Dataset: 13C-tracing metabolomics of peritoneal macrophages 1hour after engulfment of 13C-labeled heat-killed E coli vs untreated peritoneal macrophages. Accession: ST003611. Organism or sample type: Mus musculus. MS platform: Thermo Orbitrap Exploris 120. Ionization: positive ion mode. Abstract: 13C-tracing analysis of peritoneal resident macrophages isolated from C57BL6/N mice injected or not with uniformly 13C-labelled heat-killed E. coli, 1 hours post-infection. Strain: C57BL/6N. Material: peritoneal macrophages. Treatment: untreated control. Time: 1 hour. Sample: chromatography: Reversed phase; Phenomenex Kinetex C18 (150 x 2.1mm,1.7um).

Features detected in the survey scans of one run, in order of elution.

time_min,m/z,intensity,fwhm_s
2.13,760.541,8.7e4,12
2.13,219.138,8.2e4,1
2.13,510.355,7.6e4,3
2.14,201.185,4.0e5,2
2.14,718.539,3.9e5,55
2.14,87.092,2.7e5,1
2.14,153.113,1.9e5,3
2.14,904.621,1.6e5,1
2.14,341.353,1.5e5,2
2.14,378.212,1.0e5,1
2.14,217.122,9.6e4,1
2.14,539.163,8.2e4,19
2.14,461.327,1.7e6,2
2.14,463.805,7.3e5,2
2.14,371.327,5.1e5,2
2.14,721.558,2.4e5,14
2.14,820.623,2.0e5,19
2.14,578.273,1.6e5,5
2.14,343.267,1.5e5,5
2.14,183.174,1.3e5,8
2.14,466.282,1.1e5,1
2.14,430.800,1.1e5,1
2.14,444.269,1.1e5,2
2.14,381.330,7.7e4,10
2.15,441.792,9.0e5,2
2.15,419.778,8.6e5,2
2.15,413.287,7.9e5,2
2.15,391.305,6.3e5,2
2.15,373.295,5.9e5,2
2.15,860.594,4.2e5,2
2.15,526.293,2.7e5,12
2.15,772.622,2.5e5,21
2.15,408.332,2.3e5,2
2.15,163.098,1.8e5,2
2.15,251.164,8.7e4,2
2.15,201.127,7.7e4,1
2.15,267.268,7.6e4,14
2.15,206.190,7.0e4,1
2.15,417.301,1.5e6,2
2.15,816.568,8.8e5,2
